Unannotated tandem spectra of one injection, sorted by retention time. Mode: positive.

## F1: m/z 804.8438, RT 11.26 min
158.963;29
226.952;100
294.945;30
362.930;53
430.915;91
542.941;22
566.880;25
568.904;22
702.860;25
770.861;24

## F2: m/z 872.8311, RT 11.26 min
158.965;32
226.951;100
265.971;17
362.926;52
430.919;34
451.170;22
605.899;18
634.869;18
770.848;21
870.785;19

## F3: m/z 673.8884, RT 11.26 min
200.950;82
226.951;100
265.964;51
266.981;24
268.938;33
336.922;28
362.921;26
478.247;20
515.889;18
592.555;16

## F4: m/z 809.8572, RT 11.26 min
158.962;46
226.949;63
265.963;100
336.930;68
362.926;30
401.931;27
402.941;21
430.910;32
469.927;33
472.905;31

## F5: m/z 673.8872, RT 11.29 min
129.986;29
158.960;32
163.021;18
200.949;51
226.948;100
265.963;60
294.935;18
336.925;77
362.924;33
475.349;20

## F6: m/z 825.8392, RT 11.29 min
226.947;100
294.940;35
430.912;50
469.934;39
488.878;29
498.898;23
556.859;21
566.878;20
624.840;25
635.857;19

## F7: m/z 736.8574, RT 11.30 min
158.959;49
226.947;100
227.949;25
336.917;23
347.186;17
362.922;69
430.910;50
498.902;26
566.888;22
702.858;30

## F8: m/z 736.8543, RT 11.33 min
158.960;42
226.950;100
294.941;19
362.922;31
430.911;48
447.905;16
498.902;38
566.883;15
634.868;27
635.888;22

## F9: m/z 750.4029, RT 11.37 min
158.965;24
226.948;60
256.954;13
430.918;20
440.943;13
567.886;17
709.380;100
710.386;47
711.380;66
712.384;22

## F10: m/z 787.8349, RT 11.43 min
158.953;11
174.940;11
226.947;100
242.923;32
243.940;20
310.921;11
378.908;19
379.918;16
430.909;21
559.512;12

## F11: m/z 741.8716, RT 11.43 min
200.953;34
226.948;59
265.957;100
333.950;34
336.927;95
362.928;30
363.939;22
401.933;33
404.913;27
430.917;49

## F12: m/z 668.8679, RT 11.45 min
90.977;26
158.964;34
226.950;89
294.935;23
362.922;51
430.912;100
566.857;22
566.891;22
634.871;26
635.873;19

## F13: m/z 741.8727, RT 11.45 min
158.964;30
200.951;32
226.949;100
265.960;80
336.923;65
401.929;26
404.905;25
430.911;39
469.926;22
496.918;17

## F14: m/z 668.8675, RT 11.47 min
158.965;26
226.951;100
294.941;19
362.925;46
363.932;14
430.914;55
498.887;13
540.894;12
566.887;19
634.867;13

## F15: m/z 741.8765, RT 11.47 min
135.005;17
200.950;26
226.949;100
227.950;21
265.960;63
336.924;52
362.920;26
401.941;17
404.909;20
430.909;40

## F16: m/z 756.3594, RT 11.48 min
226.947;43
294.934;31
362.926;31
420.882;28
430.904;28
488.877;33
566.884;38
711.373;35
712.386;90
713.375;100

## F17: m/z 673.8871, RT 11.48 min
129.988;22
158.964;38
200.950;100
226.949;67
265.960;49
266.959;21
336.928;22
362.920;18
430.923;15
539.285;16

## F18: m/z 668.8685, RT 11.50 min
158.965;27
200.955;16
226.951;100
227.947;18
328.885;15
362.930;57
430.916;44
498.901;39
566.891;38
634.878;29

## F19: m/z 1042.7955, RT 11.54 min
158.966;32
226.950;100
362.926;43
430.919;95
498.907;28
566.898;64
634.887;76
635.886;29
702.873;49
770.854;29

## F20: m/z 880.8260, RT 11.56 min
226.952;100
312.188;15
356.987;14
430.906;20
472.898;37
540.898;21
566.905;23
605.906;13
608.896;22
676.861;21

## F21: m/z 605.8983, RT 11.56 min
129.990;33
158.967;29
200.951;100
221.973;9
226.954;55
243.937;13
265.964;16
266.966;11
336.934;14
472.928;11

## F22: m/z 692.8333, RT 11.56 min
158.966;29
200.955;27
216.924;56
226.951;100
352.894;33
404.912;29
439.292;23
472.901;27
495.564;22
630.367;19

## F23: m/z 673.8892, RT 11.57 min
107.969;15
129.989;25
200.951;48
226.952;100
242.927;21
265.962;32
266.971;22
336.929;32
405.942;19
420.885;15

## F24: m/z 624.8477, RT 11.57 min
90.977;21
158.966;18
226.953;100
227.062;17
266.986;20
285.107;23
373.270;17
391.238;17
504.885;18
622.626;19

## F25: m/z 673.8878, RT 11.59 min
129.988;54
158.959;38
200.952;90
226.951;100
265.964;55
336.931;65
362.932;19
401.957;20
409.192;25
430.913;34

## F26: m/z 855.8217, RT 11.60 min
226.953;100
294.943;27
362.926;42
379.919;30
430.912;55
446.911;25
447.906;27
498.909;28
742.925;29
812.835;30

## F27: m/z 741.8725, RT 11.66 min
129.988;26
200.954;52
226.949;100
265.963;86
336.925;69
362.927;26
378.902;18
430.924;26
434.908;20
469.929;26

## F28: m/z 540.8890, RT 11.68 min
129.987;33
158.963;13
200.951;100
226.952;35
242.936;24
243.941;12
282.311;11
307.162;13
340.181;13
538.278;13

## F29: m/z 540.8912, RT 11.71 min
135.002;19
136.005;16
158.964;31
200.954;100
226.955;67
265.960;15
336.928;17
362.934;15
362.961;16
539.208;18

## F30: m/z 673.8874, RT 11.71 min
129.990;30
200.950;94
226.953;100
265.964;62
302.219;20
336.928;56
362.932;18
375.951;19
430.929;22
603.498;19

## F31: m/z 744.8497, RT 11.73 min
226.951;100
265.963;20
336.923;25
363.930;18
404.906;27
430.914;24
469.924;28
472.908;43
540.898;38
634.854;18

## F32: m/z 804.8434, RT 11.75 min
158.965;31
226.951;100
294.935;27
362.926;47
430.915;63
498.906;39
566.894;31
634.888;25
702.862;39
770.841;26

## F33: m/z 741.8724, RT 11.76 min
158.969;23
200.953;33
226.952;100
227.955;23
265.963;57
294.937;21
336.928;31
401.941;29
430.904;48
469.928;35

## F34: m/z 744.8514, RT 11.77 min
226.949;33
265.958;40
336.927;30
362.927;36
401.930;56
404.914;100
430.916;53
469.925;32
472.903;36
474.937;29

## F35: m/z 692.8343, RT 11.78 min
216.921;38
226.949;100
227.953;37
230.927;22
270.977;20
294.936;47
336.922;20
352.901;29
472.720;18
645.809;18

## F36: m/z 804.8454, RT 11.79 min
158.960;16
226.950;100
242.924;13
272.697;12
294.937;18
362.921;21
430.910;31
566.884;19
770.826;14
770.863;18

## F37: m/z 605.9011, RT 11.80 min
129.988;33
158.963;32
197.973;28
200.948;100
226.949;76
243.940;20
265.959;99
282.304;19
362.930;48
447.896;19

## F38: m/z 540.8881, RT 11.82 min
158.964;32
159.970;22
181.088;15
197.972;39
198.981;14
200.954;100
226.954;20
242.928;24
265.962;16
265.984;18

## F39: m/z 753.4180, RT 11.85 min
158.962;15
226.953;29
430.924;16
483.185;11
685.441;100
686.441;68
687.450;22
710.399;14
711.391;13
712.391;11

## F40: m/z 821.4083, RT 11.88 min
226.950;54
327.889;18
336.916;19
362.919;28
391.920;19
515.877;16
530.880;18
555.405;16
685.435;100
686.431;68

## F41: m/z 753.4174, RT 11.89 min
158.961;20
226.950;40
227.955;17
336.920;26
362.928;20
685.435;100
686.436;42
687.438;36
710.342;24
711.378;39

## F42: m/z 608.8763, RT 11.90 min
129.987;46
158.961;40
200.953;100
202.951;20
226.951;99
241.080;18
243.957;19
265.962;58
336.928;28
337.929;21

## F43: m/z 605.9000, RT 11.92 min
129.985;29
158.964;22
200.951;100
211.098;15
226.951;59
265.963;39
268.936;17
294.934;17
310.922;17
329.138;16

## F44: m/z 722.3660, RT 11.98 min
158.962;34
226.951;81
243.954;26
265.962;43
336.919;38
362.930;100
430.916;52
515.900;32
673.908;25
685.437;68

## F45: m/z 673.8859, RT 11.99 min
129.986;13
147.999;15
158.960;29
200.952;44
226.951;100
265.958;36
336.926;26
362.923;16
378.913;13
404.919;13

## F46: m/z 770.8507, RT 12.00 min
158.959;14
226.950;100
227.949;8
294.936;25
362.924;65
363.922;8
430.912;39
431.914;8
498.900;14
634.878;8

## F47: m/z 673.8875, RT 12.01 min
130.993;15
158.964;38
200.949;45
226.950;98
265.959;100
294.942;15
336.923;17
409.336;16
430.897;15
443.939;16

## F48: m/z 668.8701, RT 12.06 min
158.961;37
173.079;10
226.948;100
294.939;32
362.923;56
363.929;16
430.908;46
498.907;31
566.901;11
639.848;13

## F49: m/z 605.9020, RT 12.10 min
200.948;96
226.950;100
265.959;74
266.969;30
333.945;22
336.923;72
362.928;30
401.940;22
404.917;23
472.913;31

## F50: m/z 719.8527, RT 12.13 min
158.963;34
200.944;23
226.949;100
243.936;24
294.981;16
311.026;16
362.923;53
430.916;21
472.911;27
600.853;15

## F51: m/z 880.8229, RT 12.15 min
226.952;100
242.928;24
430.905;31
440.950;22
471.929;19
498.904;25
605.904;25
608.875;31
633.799;19
676.857;34

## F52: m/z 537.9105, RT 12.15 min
129.990;62
158.962;49
197.966;20
198.953;29
200.950;100
226.951;33
243.944;20
268.971;30
366.923;20
507.321;21

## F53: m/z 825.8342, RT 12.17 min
226.947;100
265.965;21
362.919;20
430.913;46
439.174;22
469.941;20
488.870;30
556.869;26
634.867;20
823.804;20

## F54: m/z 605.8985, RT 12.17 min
129.986;30
158.971;16
199.973;17
200.950;100
226.951;48
251.163;16
265.961;78
291.150;18
336.925;26
461.300;18

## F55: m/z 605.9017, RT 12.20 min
123.038;21
129.986;32
158.962;30
171.981;22
183.009;19
200.951;46
226.949;100
229.959;17
265.960;86
603.409;18

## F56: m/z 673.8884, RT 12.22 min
129.987;21
200.950;59
226.951;100
242.917;19
265.960;95
298.909;18
333.973;19
336.929;35
362.926;26
437.199;18

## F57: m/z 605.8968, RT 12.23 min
158.959;23
200.952;100
226.949;55
264.970;21
265.964;84
268.942;19
294.945;29
303.167;21
329.290;19
362.923;20

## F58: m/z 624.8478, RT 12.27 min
158.960;48
200.950;34
202.950;15
216.920;51
226.949;100
265.958;17
273.171;20
298.907;14
360.126;14
362.942;13

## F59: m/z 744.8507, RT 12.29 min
226.951;100
265.964;48
337.914;45
362.921;48
401.928;94
404.917;52
430.916;73
472.902;99
473.913;39
540.894;62

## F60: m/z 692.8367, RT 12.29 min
200.951;14
216.922;26
217.119;12
218.920;12
226.950;100
352.893;26
362.923;27
404.920;19
475.898;13
579.909;14

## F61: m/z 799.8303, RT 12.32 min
158.960;37
216.932;20
226.951;100
294.936;26
362.929;41
375.169;18
393.047;17
430.915;32
526.921;18
558.872;17

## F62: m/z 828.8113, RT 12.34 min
226.947;100
352.902;22
362.929;58
378.893;21
420.886;31
430.915;27
555.235;22
608.878;29
748.833;20
825.698;22

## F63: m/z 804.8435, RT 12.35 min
226.951;100
227.951;20
265.968;18
294.940;24
362.926;74
430.915;35
498.909;36
634.885;28
702.864;22
770.851;25

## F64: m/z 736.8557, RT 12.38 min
158.963;16
226.951;100
294.935;24
362.926;39
430.918;41
431.928;15
498.904;26
566.892;18
634.887;14
702.873;26

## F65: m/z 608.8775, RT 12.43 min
129.990;37
200.954;28
226.955;90
243.944;42
265.957;41
336.929;100
362.932;34
362.993;29
404.916;64
430.918;30

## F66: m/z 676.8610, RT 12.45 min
200.956;27
226.952;30
268.958;21
270.980;30
336.930;100
362.930;37
401.946;22
404.918;40
430.925;22
472.903;44

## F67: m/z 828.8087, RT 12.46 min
135.002;14
226.951;100
362.932;28
363.937;13
420.886;23
422.881;24
430.914;32
431.917;17
540.913;14
706.809;14

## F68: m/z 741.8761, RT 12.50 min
158.964;44
200.953;26
226.952;100
265.966;69
336.927;28
362.925;18
401.945;23
404.930;24
498.894;25
511.923;15

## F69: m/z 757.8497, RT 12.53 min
158.963;14
226.954;100
263.124;14
265.958;24
268.964;18
352.915;17
364.922;17
430.919;39
469.933;32
556.865;17

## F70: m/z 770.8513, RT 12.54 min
158.966;13
226.952;100
294.940;20
362.930;37
430.919;27
498.904;6
566.894;5

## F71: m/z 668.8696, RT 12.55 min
122.930;13
158.964;32
226.952;90
294.943;15
362.929;38
364.931;15
430.914;100
431.924;20
498.899;30
566.897;34

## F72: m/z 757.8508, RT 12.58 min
226.953;100
242.920;20
362.933;36
421.906;26
430.912;32
488.876;25
498.904;21
556.873;25
624.859;21
755.449;23

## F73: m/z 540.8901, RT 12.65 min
129.986;32
158.964;24
169.046;16
197.970;19
200.952;100
226.957;23
265.967;12
310.923;15
338.264;15
538.310;13

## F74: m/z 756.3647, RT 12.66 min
158.965;27
226.951;100
244.972;20
265.970;25
352.897;26
362.937;27
420.904;33
469.934;23
498.896;25
608.877;38

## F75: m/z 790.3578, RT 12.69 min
158.962;19
207.097;16
226.951;100
362.924;26
430.916;20
474.905;19
498.908;49
566.898;26
634.870;19
770.845;24

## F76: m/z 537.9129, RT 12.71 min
107.966;13
129.985;70
147.999;13
158.963;68
200.226;13
200.951;100
226.949;38
261.184;17
265.956;22
311.008;13

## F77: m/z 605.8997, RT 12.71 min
129.986;14
200.951;32
216.922;14
223.101;15
226.952;100
243.936;13
265.960;55
336.930;21
362.925;19
575.874;15

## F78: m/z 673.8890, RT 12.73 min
158.962;37
200.952;42
226.951;62
265.961;100
336.924;30
362.921;26
401.934;19
404.913;20
430.972;19
447.960;19

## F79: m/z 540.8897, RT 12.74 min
129.987;30
132.991;19
158.964;16
200.950;100
226.948;15
230.938;15
282.305;15
471.202;17
473.330;17
497.279;15

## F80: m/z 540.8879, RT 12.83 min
129.988;15
135.003;16
176.968;17
194.084;14
197.972;15
200.948;100
226.950;31
230.935;18
266.983;17
407.278;16

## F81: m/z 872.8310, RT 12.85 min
158.965;36
226.950;100
294.941;20
362.925;29
430.909;48
447.903;12
498.900;24
703.849;14
770.863;19
838.846;13

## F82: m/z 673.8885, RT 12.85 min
129.986;24
158.963;16
197.977;19
200.949;55
226.950;70
265.960;100
266.972;20
336.927;34
362.929;14
430.917;15

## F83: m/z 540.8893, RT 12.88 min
129.989;18
158.965;31
163.068;22
193.080;21
197.970;25
200.953;100
201.946;21
226.951;54
265.957;24
275.239;20

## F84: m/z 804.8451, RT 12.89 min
226.950;88
227.955;18
294.943;23
362.929;35
430.910;100
498.897;30
566.902;23
634.871;34
702.866;25
770.837;20

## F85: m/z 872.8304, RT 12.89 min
158.962;36
226.950;100
362.930;21
430.911;42
498.904;35
566.885;17
634.883;21
702.872;31
770.852;17
838.857;15

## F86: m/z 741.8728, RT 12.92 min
200.951;42
226.949;100
265.961;97
294.945;23
336.924;95
362.924;44
402.950;23
404.916;45
430.916;24
541.032;24

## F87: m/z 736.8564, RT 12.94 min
158.960;16
226.949;100
294.941;16
362.925;39
430.911;43
431.913;11
498.904;30
500.897;10
634.871;27
702.861;12

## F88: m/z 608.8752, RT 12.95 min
129.987;23
200.949;56
226.949;71
265.957;49
270.972;25
336.927;100
401.932;23
404.912;50
404.983;20
495.239;20

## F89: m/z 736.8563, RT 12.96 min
158.960;41
226.949;100
362.925;62
363.936;21
430.914;99
431.925;20
498.900;41
566.884;35
634.869;20
702.866;24

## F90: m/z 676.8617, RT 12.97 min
200.950;33
226.950;51
265.956;56
336.924;100
362.920;22
401.936;24
404.920;24
430.904;18
472.901;19
566.896;29

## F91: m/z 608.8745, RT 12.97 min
200.950;98
226.945;45
226.949;27
265.961;59
336.923;100
362.928;37
404.909;35
430.917;28
436.093;24
472.903;35

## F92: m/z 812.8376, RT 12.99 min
150.123;36
226.947;100
336.930;26
430.919;23
469.925;26
472.896;28
498.904;18
537.924;21
540.890;37
608.880;39

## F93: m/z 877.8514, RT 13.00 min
158.964;65
226.950;100
294.941;43
362.919;65
404.911;29
430.911;61
431.923;33
447.901;35
468.906;30
540.889;58

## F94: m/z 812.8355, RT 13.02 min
226.950;100
265.960;26
404.905;26
430.922;42
469.919;39
472.907;50
498.889;33
540.893;27
634.869;24
634.897;26

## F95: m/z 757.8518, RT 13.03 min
226.950;100
265.963;27
362.928;35
420.878;44
430.915;57
472.904;34
488.871;42
556.863;25
566.891;25
755.479;26

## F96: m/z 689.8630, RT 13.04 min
158.964;39
200.951;39
226.949;100
336.927;32
401.932;45
404.915;40
420.879;43
430.912;41
541.885;26
608.878;28

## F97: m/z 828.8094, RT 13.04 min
200.951;26
226.950;100
294.931;42
362.924;31
404.912;25
420.882;50
430.913;43
540.880;42
556.849;35
608.881;24

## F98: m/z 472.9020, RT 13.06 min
107.968;52
120.002;62
129.986;54
158.965;71
197.971;65
198.978;56
200.949;100
226.947;65
226.996;67
251.119;53

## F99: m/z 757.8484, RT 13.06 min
226.949;100
294.932;21
362.927;56
404.914;30
420.886;45
430.917;38
469.935;22
498.894;36
608.907;37
676.859;22

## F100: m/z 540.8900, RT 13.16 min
90.980;7
106.952;7
158.966;24
159.964;7
200.950;100
200.980;8
226.949;32
242.921;25
310.913;7
311.931;7

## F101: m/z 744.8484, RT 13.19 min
200.954;20
226.951;100
336.927;30
362.927;30
378.900;20
404.921;33
430.918;64
472.905;92
540.890;25
702.866;20

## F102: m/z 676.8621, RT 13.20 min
158.964;24
200.950;100
226.952;58
242.930;15
306.892;10
336.932;46
337.941;15
362.928;23
378.897;15
582.878;10

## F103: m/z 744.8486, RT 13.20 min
158.963;36
200.949;57
226.950;64
228.951;14
336.927;100
362.929;27
404.917;44
430.913;30
472.904;30
702.869;17

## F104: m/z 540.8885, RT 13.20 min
90.976;8
106.949;12
158.963;13
200.952;100
226.951;59
242.920;17
310.931;11
336.922;10
362.921;10
471.762;8

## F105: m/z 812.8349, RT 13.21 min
158.966;26
226.950;100
227.955;20
242.930;34
362.922;23
404.917;22
472.898;19
492.884;20
540.892;63
608.876;25

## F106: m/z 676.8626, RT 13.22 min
158.962;20
200.952;100
222.926;13
226.949;66
227.958;17
242.923;24
288.920;18
336.927;43
362.920;14
404.914;15

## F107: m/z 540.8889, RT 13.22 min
158.962;43
174.940;12
200.952;100
201.950;31
226.950;71
242.918;13
267.123;14
288.931;16
404.921;14
472.911;14

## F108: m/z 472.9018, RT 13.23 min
158.964;31
198.925;15
200.061;15
200.951;100
220.935;23
222.943;15
226.951;36
266.938;16
292.905;17
355.117;15

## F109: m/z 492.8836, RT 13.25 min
158.966;20
158.989;7
220.933;100
221.937;12
226.967;8
243.936;7
288.920;41
291.923;7
300.924;7
362.935;7

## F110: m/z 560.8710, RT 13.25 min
158.963;10
220.932;71
226.950;12
288.921;100
289.920;6
350.889;6
350.919;7
380.904;6
464.879;6
480.512;7

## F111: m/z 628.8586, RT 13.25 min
158.964;18
200.954;12
220.933;35
226.949;29
262.920;10
288.923;100
289.923;16
292.909;10
356.910;14
424.887;12

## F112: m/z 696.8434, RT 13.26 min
158.964;38
220.937;39
226.949;43
288.922;100
289.916;20
290.914;16
350.896;15
356.906;57
424.894;37
638.861;15

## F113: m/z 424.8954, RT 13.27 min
90.978;19
158.965;34
206.957;11
210.130;14
214.917;23
220.932;100
250.940;28
311.244;14
342.282;13
354.896;12

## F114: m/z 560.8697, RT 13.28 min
220.932;100
222.938;13
288.922;71
289.923;16
290.899;20
350.897;15
362.889;11
398.881;13
418.876;12
552.267;12

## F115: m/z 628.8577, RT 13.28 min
158.962;23
220.936;19
288.922;100
289.923;19
324.890;11
340.866;11
350.900;16
354.896;14
424.895;11
564.818;15

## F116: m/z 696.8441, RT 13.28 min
174.936;20
218.932;17
226.950;39
288.923;100
356.906;21
424.898;19
457.889;13
460.880;14
560.835;15
660.939;15

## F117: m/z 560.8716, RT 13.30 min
145.962;12
220.933;69
282.895;11
288.922;100
292.981;11
336.888;12
356.912;10
366.865;13
412.864;11
419.804;11

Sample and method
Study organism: Scleractinia
Acquired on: maXis
Preparation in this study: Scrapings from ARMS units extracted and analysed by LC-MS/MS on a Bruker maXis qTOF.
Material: ARMS unit scrapings
Method: maXis qTOF LC-MS
Setting: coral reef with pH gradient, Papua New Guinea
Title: Papua New Guinea pH gradient ARMS
